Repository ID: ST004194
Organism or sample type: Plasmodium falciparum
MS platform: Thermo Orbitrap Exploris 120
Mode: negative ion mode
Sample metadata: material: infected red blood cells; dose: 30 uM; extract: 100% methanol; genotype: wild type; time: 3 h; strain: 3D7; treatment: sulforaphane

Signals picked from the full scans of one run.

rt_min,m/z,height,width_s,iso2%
17.06,254.884,7.7e4,44,-
17.18,166.054,5.1e5,8,-
17.23,116.928,2.9e5,6,-
17.24,448.230,1.5e5,61,-
17.26,121.041,1.1e5,4,-
17.29,170.997,3.3e5,44,-
17.35,116.928,4.5e5,10,-
17.35,121.041,1.1e5,11,-
17.43,195.906,4.2e5,4,-
17.43,117.929,2.5e5,4,-
17.43,114.934,1.2e5,5,-
17.43,192.911,1.1e5,4,-
17.66,166.054,6.2e5,18,-
17.67,164.035,2.5e5,136,-
17.67,611.403,1.5e5,47,9
17.69,327.181,1.1e5,14,-
17.71,587.359,1.7e5,8,-
17.71,244.961,9.6e4,6,-
17.71,256.062,8.5e4,14,-
17.72,251.096,6.8e5,6,-
17.72,310.902,6.5e5,4,-
17.72,356.171,5.5e5,6,-
17.72,292.892,5.4e5,4,-
17.72,235.954,5.4e5,4,-
17.72,127.948,5.2e5,4,-
17.72,210.932,4.7e5,4,-
17.72,154.947,4.6e5,5,-
17.72,272.883,4.1e5,6,-
17.72,286.912,3.6e5,4,-
17.72,95.976,3.5e5,6,-
17.72,370.869,3.1e5,3,-
17.72,313.931,3.1e5,4,-
17.72,329.152,2.7e5,7,-
17.72,173.957,2.6e5,5,-
17.72,545.119,2.4e5,6,-
17.72,200.986,2.1e5,5,-
17.72,474.843,2.0e5,6,-
17.72,184.958,1.7e5,6,-
17.72,174.955,1.7e5,6,-
17.72,269.941,1.6e5,5,-
17.72,463.191,1.6e5,4,-
17.72,347.918,1.6e5,4,-
17.72,240.067,1.5e5,8,-
17.72,233.924,1.4e5,6,-
17.72,288.909,1.4e5,6,-
17.72,168.981,1.4e5,5,-
17.72,304.928,1.3e5,5,-
17.72,252.884,1.3e5,3,-
17.72,357.061,1.3e5,14,-
17.72,425.061,1.3e5,3,-
17.72,200.002,1.2e5,9,-
17.72,254.883,1.1e5,7,-
17.72,112.937,1.1e5,6,-
17.72,311.901,1.1e5,4,-
17.72,461.159,1.0e5,7,-
17.72,183.974,1.0e5,6,-
17.72,181.014,9.9e4,6,-
17.72,209.934,9.6e4,4,-
17.72,80.917,9.5e4,6,-
17.72,78.919,8.8e4,4,-
17.72,82.954,8.6e4,6,-
17.72,331.150,8.6e4,6,-
17.72,236.096,8.3e4,4,-
17.72,234.921,8.3e4,6,-
17.72,293.891,8.2e4,4,-
17.72,136.991,7.7e4,7,-
17.72,350.860,7.4e4,5,-
17.72,154.965,7.2e4,6,-
17.72,342.134,6.9e4,14,-
17.72,273.883,6.8e4,5,-
17.74,236.105,6.6e5,12,-
17.74,309.170,1.4e5,15,-
17.74,414.876,1.4e5,6,-
17.74,396.865,1.1e5,13,-
17.74,366.047,7.3e4,6,-
17.75,139.007,2.7e5,9,-
17.75,220.147,1.3e5,15,-
17.75,588.363,6.9e4,8,-
17.77,357.141,5.1e5,13,-
17.78,123.902,6.6e5,5,-
17.78,252.924,2.6e5,11,-
17.78,174.947,2.2e5,15,-
17.78,234.914,2.1e5,15,-
17.78,312.891,1.4e5,8,-
17.78,330.902,1.1e5,14,-
17.80,191.020,2.5e5,14,-
17.80,571.368,2.4e5,8,-
17.80,295.183,1.2e5,15,-
17.80,420.227,1.1e5,7,-
17.80,202.984,9.0e4,16,-
17.81,132.868,1.3e5,10,-
17.81,533.311,9.1e4,13,-
17.81,237.109,8.1e4,16,-
17.83,185.075,7.4e5,9,-
17.83,745.513,5.5e5,7,11
17.83,111.000,3.0e5,15,-
17.83,90.010,1.9e5,12,-
17.83,585.383,1.8e5,7,-
17.83,547.317,1.3e5,8,-
17.83,599.399,1.2e5,6,-
